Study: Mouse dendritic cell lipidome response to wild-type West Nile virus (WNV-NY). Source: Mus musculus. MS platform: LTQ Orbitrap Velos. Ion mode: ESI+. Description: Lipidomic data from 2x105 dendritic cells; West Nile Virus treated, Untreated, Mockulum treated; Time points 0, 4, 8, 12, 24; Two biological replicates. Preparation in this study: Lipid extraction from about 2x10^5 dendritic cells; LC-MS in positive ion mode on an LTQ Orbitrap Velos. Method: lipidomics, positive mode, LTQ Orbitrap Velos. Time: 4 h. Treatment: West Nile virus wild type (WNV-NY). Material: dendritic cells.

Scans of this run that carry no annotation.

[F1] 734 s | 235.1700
TOP, above 50% of base peak at m/z 217.1294.
HIGH, 15-50% at m/z 192.9961	179.1795.
MID, 4-15% at m/z 151.1571	135.1186	175.1715	147.0163	189.1936	199.2451	123.1476.
LOW, below 4% at m/z 137.1044	125.1253	165.1016	111.0991	163.1342	139.0629	149.1247.

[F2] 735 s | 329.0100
TOP, above 50% of base peak at m/z 98.9853.
HIGH, 15-50% at m/z 174.9939.
MID, 4-15% at m/z 176.9907	187.1136	268.2660.
LOW, below 4% at m/z 253.0001	269.1925	209.0984.

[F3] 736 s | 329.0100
TOP, above 50% of base peak at m/z 252.9781	250.9395.
MID, 4-15% at m/z 311.1682	187.2031	268.3167	174.9875	269.2175	176.9299	251.8767.
LOW, below 4% at m/z 293.1324	209.1225	311.8358	284.2814	253.8269	319.6649.

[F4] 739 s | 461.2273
TOP, above 50% of base peak at m/z 461.2261.
HIGH, 15-50% at m/z 353.1909	405.1631.
MID, 4-15% at m/z 165.0328	297.1281.
LOW, below 4% at m/z 241.0649	109.0425	175.0899.

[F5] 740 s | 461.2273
TOP, above 50% of base peak at m/z 405.1741	353.1572.
LOW, below 4% at m/z 349.1658	297.1263	354.0390.

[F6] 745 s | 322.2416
TOP, above 50% of base peak at m/z 277.1543	305.2632	313.0663	304.2864.
HIGH, 15-50% at m/z 278.3320	290.3521	322.2405	276.2920	259.2172	241.1139	313.7923.
MID, 4-15% at m/z 265.1113	227.9658	116.9658	147.0766	214.0482	291.1244	111.0970.

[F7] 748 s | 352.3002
TOP, above 50% of base peak at m/z 294.2469	335.2984.
HIGH, 15-50% at m/z 334.2988	293.1267	292.0972.
MID, 4-15% at m/z 275.1415	297.1548	289.2338	344.3554	309.3472	317.3226	175.0267.
LOW, below 4% at m/z 173.0685	111.1040	310.2731	225.1135	235.2431	210.1926.

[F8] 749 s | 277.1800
TOP, above 50% of base peak at m/z 259.1876	241.1501.
HIGH, 15-50% at m/z 221.1229	149.1178	135.0817	231.2300	217.1605	163.0711	235.1026	161.1466	203.1177.
MID, 4-15% at m/z 207.0809	165.1155	260.1994	219.1892	179.1250	121.0766	175.0961.

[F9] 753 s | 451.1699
TOP, above 50% of base peak at m/z 395.1081	387.2020	433.1863.
MID, 4-15% at m/z 331.1351.
LOW, below 4% at m/z 396.0948	434.3019	388.1957	377.2116.

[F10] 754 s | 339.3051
TOP, above 50% of base peak at m/z 321.2736.
HIGH, 15-50% at m/z 294.1594	322.2730	303.3531.
MID, 4-15% at m/z 307.2919	323.3857	247.1976	280.3429	279.2688	305.1550	297.2713	267.2678	225.0941	155.1741	211.2127	185.2292.
LOW, below 4% at m/z 165.1860	193.2179.

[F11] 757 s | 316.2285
TOP, above 50% of base peak at m/z 298.2230	299.1858.
HIGH, 15-50% at m/z 274.1718	186.8055	241.8813	253.1822	288.2786.
MID, 4-15% at m/z 306.7041	256.2075	114.1097	300.2639	270.3011	229.2476	260.1199	117.9860	238.1487	147.9536	182.2202.

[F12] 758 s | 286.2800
TOP, above 50% of base peak at m/z 244.2954	177.0462	268.3187.
HIGH, 15-50% at m/z 269.2407.
MID, 4-15% at m/z 276.8241	187.1031	225.0347	223.0801	254.3008.
LOW, below 4% at m/z 125.0896	189.1462	258.1734	204.1969	270.2634	230.1620	213.1856	175.1246.
